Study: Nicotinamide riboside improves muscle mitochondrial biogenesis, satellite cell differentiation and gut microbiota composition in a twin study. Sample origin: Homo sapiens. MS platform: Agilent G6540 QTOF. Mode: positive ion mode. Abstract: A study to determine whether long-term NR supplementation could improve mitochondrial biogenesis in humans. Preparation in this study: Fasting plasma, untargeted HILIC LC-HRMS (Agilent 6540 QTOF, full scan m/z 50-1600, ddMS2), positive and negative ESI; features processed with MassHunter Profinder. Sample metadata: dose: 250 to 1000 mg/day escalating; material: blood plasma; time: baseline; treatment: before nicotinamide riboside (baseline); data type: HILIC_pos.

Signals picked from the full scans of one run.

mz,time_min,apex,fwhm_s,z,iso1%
141.067,6.56,4.4e2,8,-,-
141.102,6.56,3.8e2,10,-,-
220.098,6.57,7.2e2,3,-,-
316.321,6.57,5.3e2,15,-,-
384.397,6.57,4.1e2,7,-,-
488.950,6.58,5.2e2,10,-,-
112.039,6.58,4.2e2,8,-,-
162.114,6.59,7.1e2,4,-,-
425.367,6.59,4.0e2,16,-,-
390.981,6.60,9.4e2,16,-,-
226.160,6.60,8.1e2,15,-,-
394.166,6.60,7.3e2,5,-,-
111.055,6.60,5.2e2,10,-,-
229.199,6.60,4.9e2,16,-,-
129.066,6.60,4.7e2,5,-,-
322.286,6.60,4.5e2,23,-,-
146.080,6.60,4.4e2,12,-,-
325.204,6.60,4.0e2,6,-,-
123.085,6.61,1.2e3,12,-,-
556.438,6.61,7.8e2,16,-,-
336.323,6.61,6.3e2,7,-,-
145.985,6.61,5.4e2,28,-,-
261.108,6.61,4.9e2,2,-,-
182.961,6.62,4.7e2,14,-,-
372.347,6.62,4.5e2,6,-,-
122.054,6.63,8.5e2,31,-,-
195.149,6.63,5.0e2,9,-,-
153.112,6.63,4.2e2,7,-,-
203.065,6.64,4.3e2,5,-,-
165.112,6.64,3.7e2,9,-,-
223.989,6.65,7.2e2,7,-,-
389.971,6.66,6.0e2,4,-,-
243.285,6.66,4.8e2,6,-,-
644.493,6.67,4.7e2,12,-,-
513.415,6.67,3.9e2,6,-,-
167.013,6.68,6.5e2,8,-,-
708.504,6.68,5.3e2,35,-,-
226.181,6.68,5.1e2,6,-,-
251.185,6.69,6.1e2,8,-,-
243.207,6.69,5.8e2,7,-,-
565.567,6.69,4.7e2,46,-,-
312.325,6.69,4.7e2,20,-,-
363.308,6.70,4.8e2,12,-,-
312.361,6.70,3.8e2,4,-,-
556.442,6.72,9.6e2,39,1,27
336.326,6.72,4.4e2,4,-,-
563.091,6.73,1.6e3,3,1,24
261.119,6.73,1.4e3,3,-,-
477.119,6.73,1.1e3,2,-,-
562.082,6.73,9.8e2,3,-,-
537.535,6.73,8.9e2,49,-,-
261.046,6.73,7.5e2,4,-,-
262.139,6.73,6.5e2,5,-,-
171.079,6.73,5.4e2,8,-,-
607.052,6.73,5.2e2,4,-,-
210.161,6.73,3.8e2,11,-,-
189.087,6.74,2.2e3,4,-,-
585.074,6.74,1.5e3,3,-,-
284.295,6.74,1.3e3,29,-,-
255.036,6.74,1.1e3,2,-,-
203.063,6.74,5.8e2,8,-,-
141.066,6.74,4.4e2,4,-,-
150.125,6.74,4.4e2,5,-,-
617.023,6.74,4.1e2,4,-,-
212.147,6.75,4.2e2,4,-,-
239.149,6.76,6.1e2,12,-,-
114.055,6.77,6.6e2,8,-,-
203.103,6.77,5.0e2,5,-,-
419.997,6.77,4.7e2,13,-,-
226.179,6.78,5.8e2,6,-,-
453.398,6.78,5.4e2,6,-,-
243.288,6.78,5.0e2,6,-,-
165.110,6.78,4.2e2,4,-,-
437.344,6.78,4.2e2,18,-,-
152.119,6.78,4.1e2,7,-,-
416.147,6.78,3.8e2,10,-,-
395.357,6.79,7.4e2,14,-,-
157.170,6.79,4.9e2,7,-,-
148.059,6.79,4.5e2,6,-,-
279.160,6.79,3.7e2,7,-,-
244.191,6.80,9.2e2,19,-,-
308.294,6.80,7.2e2,23,-,-
116.070,6.80,5.6e2,6,-,-
139.050,6.80,4.6e2,18,-,-
389.975,6.81,4.6e2,4,-,-
222.113,6.82,8.2e2,12,-,-
182.987,6.82,7.1e2,4,-,-
150.111,6.82,4.9e2,6,-,-
428.382,6.82,4.8e2,16,-,-
212.143,6.83,6.7e2,10,-,-
377.327,6.83,6.4e2,29,-,-
223.988,6.83,5.4e2,9,-,-
90.935,6.83,4.0e2,12,-,-
124.040,6.84,5.2e2,10,-,-
266.222,6.85,6.2e2,21,-,-
219.097,6.85,5.4e2,4,-,-
205.081,6.85,5.1e2,9,-,-
325.201,6.85,4.3e2,9,-,-
424.364,6.86,1.0e3,29,1,28
341.900,6.86,3.9e2,20,-,-
165.111,6.86,3.8e2,6,-,-
123.055,6.87,4.9e2,9,-,-
363.310,6.87,3.9e2,6,-,-
199.130,6.88,5.7e2,12,-,-
357.248,6.88,4.8e2,5,-,-
145.076,6.88,4.2e2,10,-,-
409.372,6.88,4.1e2,5,-,-
125.107,6.89,1.9e3,10,-,-
440.380,6.89,4.0e2,9,-,-
227.172,6.90,7.4e2,10,-,-
142.097,6.91,6.9e2,7,-,-
158.964,6.91,5.4e2,9,-,-
210.160,6.91,4.8e2,10,-,-
628.503,6.91,4.2e2,9,-,-
394.165,6.92,8.8e2,21,-,-
208.134,6.92,7.5e2,9,-,-
134.044,6.93,7.4e2,4,-,-
708.511,6.93,6.5e2,3,-,-
336.319,6.94,5.4e2,6,-,-
162.113,6.95,4.8e2,6,-,-
200.041,6.96,1.4e3,5,-,-
502.088,6.96,7.0e2,5,-,-
199.128,6.96,5.9e2,5,-,-
373.069,6.98,8.6e2,4,-,-
483.410,6.98,7.2e2,10,-,-
644.493,6.98,4.8e2,17,-,-
157.134,6.98,4.4e2,10,-,-
209.137,6.98,3.7e2,4,-,-
365.066,6.99,7.8e2,4,-,-
387.047,6.99,7.5e2,2,-,-
193.142,6.99,7.5e2,12,-,-
375.065,6.99,7.2e2,2,-,-
256.002,6.99,6.4e2,3,-,-
240.029,6.99,4.8e2,4,-,-
133.074,6.99,4.6e2,11,-,-
183.111,6.99,4.5e2,2,-,-
524.065,6.99,4.2e2,9,-,-
130.085,7.00,1.3e3,3,-,-
114.056,7.00,5.0e2,4,-,-
116.070,7.01,5.3e2,5,-,-
111.055,7.01,5.2e2,8,-,-
251.184,7.01,4.3e2,24,-,-
217.999,7.01,4.0e2,6,-,-
123.055,7.01,3.8e2,9,-,-
267.954,7.02,4.6e2,6,-,-
413.268,7.02,4.3e2,6,-,-
363.310,7.02,4.1e2,7,-,-
336.315,7.02,3.9e2,3,-,-
168.122,7.03,6.8e2,10,-,-
257.221,7.03,5.2e2,10,-,-
226.155,7.03,4.4e2,4,-,-
176.144,7.03,3.7e2,6,-,-
199.131,7.04,6.3e2,5,-,-
428.340,7.06,3.8e2,4,-,-
165.113,7.07,5.4e2,8,-,-
312.363,7.08,4.6e2,6,-,-
675.678,7.08,4.0e2,12,-,-
125.986,7.09,5.9e2,7,-,-
226.181,7.09,4.8e2,13,-,-
172.955,7.09,4.6e2,4,-,-
145.985,7.10,7.0e2,21,-,-
157.170,7.10,6.2e2,5,-,-
193.143,7.10,6.1e2,10,-,-
147.077,7.10,4.9e2,8,-,-
195.148,7.11,3.8e2,6,-,-
114.054,7.12,7.2e2,4,-,-
212.145,7.12,5.5e2,8,-,-
150.113,7.12,4.2e2,21,-,-
116.071,7.14,1.2e3,4,-,-
186.981,7.14,5.6e2,15,-,-
208.134,7.14,5.0e2,7,-,-
214.182,7.14,3.7e2,6,-,-
349.232,7.15,1.7e3,2,-,-
130.097,7.15,9.0e2,3,-,-
405.149,7.15,7.1e2,2,-,-
137.070,7.15,4.4e2,15,-,-
584.471,7.15,4.4e2,10,-,-
275.044,7.15,4.3e2,2,-,-
198.158,7.15,3.8e2,6,-,-
184.985,7.17,1.8e3,10,-,-
90.934,7.17,4.6e2,10,-,-
469.391,7.17,3.9e2,18,-,-
276.195,7.18,8.7e2,7,-,-
199.130,7.18,7.8e2,4,-,-
483.407,7.18,6.9e2,18,-,-
600.468,7.19,5.5e2,21,-,-
174.956,7.19,4.8e2,13,-,-
540.447,7.20,7.8e2,29,1,49
227.173,7.20,7.6e2,21,-,-
239.148,7.20,7.0e2,12,-,-
212.141,7.20,5.7e2,10,-,-
223.988,7.20,5.1e2,9,-,-
663.453,7.22,1.4e3,27,-,-
165.110,7.22,4.9e2,18,-,-
229.198,7.23,5.2e2,23,-,-
312.362,7.23,5.2e2,11,-,-
435.324,7.25,8.3e2,9,-,-
308.295,7.25,6.3e2,6,-,-
377.324,7.25,5.3e2,10,-,-
147.076,7.25,3.9e2,4,-,-
